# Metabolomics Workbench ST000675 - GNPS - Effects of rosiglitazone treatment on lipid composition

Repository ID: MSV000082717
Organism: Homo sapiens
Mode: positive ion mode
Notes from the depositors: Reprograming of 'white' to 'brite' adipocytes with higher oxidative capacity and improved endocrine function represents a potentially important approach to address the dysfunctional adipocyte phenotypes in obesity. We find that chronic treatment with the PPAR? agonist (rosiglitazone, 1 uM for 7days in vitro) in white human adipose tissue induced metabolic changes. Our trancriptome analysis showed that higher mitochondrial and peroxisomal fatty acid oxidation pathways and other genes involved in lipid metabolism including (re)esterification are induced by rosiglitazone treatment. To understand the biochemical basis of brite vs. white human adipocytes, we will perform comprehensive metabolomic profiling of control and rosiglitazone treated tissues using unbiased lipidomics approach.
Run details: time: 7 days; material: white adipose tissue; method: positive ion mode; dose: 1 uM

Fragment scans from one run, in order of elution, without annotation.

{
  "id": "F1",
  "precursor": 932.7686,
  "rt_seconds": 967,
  "MZ": [74.098,102.128,577.520,602.524,603.533,604.535,605.546,615.503,631.565,632.568,633.578,634.580,635.594,659.597,915.825,932.764],
  "intensity": [3.4,2.3,4.0,2.3,23.6,9.6,23.9,2.0,22.0,16.5,63.0,2.3,4.2,5.6,5.2,100.0]
}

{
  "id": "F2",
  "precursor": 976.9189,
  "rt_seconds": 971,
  "MZ": [88.113,116.145,118.085,577.512,603.530,605.539,627.533,629.558,677.541,677.620,679.562,880.736,881.758,891.742,894.670,894.709,894.755,907.769,908.765,916.696,959.811,976.915],
  "intensity": [12.7,2.4,1.7,3.7,2.7,2.7,3.6,4.1,5.4,2.4,3.8,2.7,8.1,6.5,2.4,4.1,6.8,19.3,12.5,2.2,7.6,100.0]
}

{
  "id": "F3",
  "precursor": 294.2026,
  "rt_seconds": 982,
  "MZ": [84.082,88.115,100.115,102.128,105.069,113.953,131.961,133.102,145.072,146.073,151.052,157.049,161.095,173.975,174.006,175.007,177.088,193.125,203.105,210.131,211.110,217.152,221.117,234.030,234.053,234.070,234.149,235.167,238.142,252.132,252.169,259.116,276.186,277.134,277.181,277.234],
  "intensity": [2.5,12.7,3.0,8.5,4.2,19.1,14.0,3.9,3.3,3.3,4.2,16.1,100.0,7.1,21.9,3.6,2.7,3.3,43.4,3.9,3.9,3.0,69.9,4.1,4.1,8.8,4.1,16.6,6.8,7.0,5.4,10.9,8.4,18.6,60.2,6.8]
}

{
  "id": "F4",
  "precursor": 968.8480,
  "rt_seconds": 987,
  "MZ": [59.063,88.113,825.685,852.719,881.744,883.765,908.771,910.760,910.796,968.859],
  "intensity": [0.6,7.9,1.4,1.0,0.7,27.8,5.6,1.4,4.4,100.0]
}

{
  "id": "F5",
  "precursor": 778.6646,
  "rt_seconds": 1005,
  "MZ": [116.144,193.015,209.010,221.047,237.044,461.296,473.331,479.373,491.343,505.389,519.441,521.462,561.480,577.518,603.540,725.603,743.621,760.653,761.628,778.657],
  "intensity": [9.1,2.8,2.1,14.5,4.4,3.4,20.3,14.1,5.1,4.6,1.8,2.6,1.7,3.4,5.4,6.9,73.6,2.0,12.9,100.0]
}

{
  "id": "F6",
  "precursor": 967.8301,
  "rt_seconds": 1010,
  "MZ": [88.115,851.722,881.750,882.757,885.766,907.769,909.781,923.734,967.842],
  "intensity": [2.1,2.5,2.3,100.0,3.4,13.1,19.2,2.5,82.2]
}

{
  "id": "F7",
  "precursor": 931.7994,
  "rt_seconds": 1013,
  "MZ": [601.519,602.522,603.533,604.537,605.546,606.552,629.544,630.549,631.564,632.567,633.578,634.581,849.693,914.822],
  "intensity": [6.7,9.9,31.7,51.1,4.1,5.2,6.1,12.3,49.6,100.0,7.7,13.9,4.7,13.1]
}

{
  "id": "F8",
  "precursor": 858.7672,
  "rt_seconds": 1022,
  "MZ": [263.234,266.282,313.271,537.500,559.482,559.513,561.486,561.523,563.491,563.513,573.488,574.464,575.503,576.505,577.500,587.505,587.541,599.504,600.505,601.520,602.518,603.541,613.485,763.508,775.531,775.562,793.533,793.561,823.698,828.663,841.649,841.731,841.808],
  "intensity": [5.8,3.5,4.2,2.8,6.8,5.1,60.0,4.3,8.0,4.0,24.1,4.0,27.0,7.5,6.1,14.0,8.4,34.7,4.1,100.0,15.9,4.1,6.2,11.6,4.7,5.3,6.8,3.0,4.1,4.1,5.6,32.7,2.8]
}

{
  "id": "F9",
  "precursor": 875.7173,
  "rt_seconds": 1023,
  "MZ": [263.235,575.502,576.506,577.517,578.522,601.518,602.522,603.532,604.539,840.749,858.761],
  "intensity": [2.5,56.9,100.0,44.2,71.0,45.8,94.8,7.5,13.3,2.7,19.1]
}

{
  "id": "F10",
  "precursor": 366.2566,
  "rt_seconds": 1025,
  "MZ": [88.113,201.047,223.109,261.994,279.092,282.185,314.922,349.287,366.261],
  "intensity": [67.7,10.6,4.6,2.2,100.0,2.1,2.2,2.5,16.0]
}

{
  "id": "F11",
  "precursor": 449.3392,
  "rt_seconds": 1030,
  "MZ": [59.064,88.112,143.150,175.066,203.067,285.037,295.153,335.184,345.021,345.157,348.170,354.958,366.174,387.083,387.211,388.030,389.033,389.073,389.137,389.172,407.191,431.347,432.236,449.338],
  "intensity": [43.5,3.3,1.2,2.0,2.8,1.7,1.7,0.9,1.8,7.4,5.6,2.8,2.9,3.9,2.0,1.0,2.9,1.0,8.8,4.9,1.0,4.1,4.1,100.0]
}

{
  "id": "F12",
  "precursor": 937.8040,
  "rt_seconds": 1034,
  "MZ": [59.064,615.496,849.648,852.705,855.735,877.728,879.737,893.721,919.744,937.807],
  "intensity": [0.6,1.0,0.7,5.0,9.6,2.2,20.2,1.5,0.9,100.0]
}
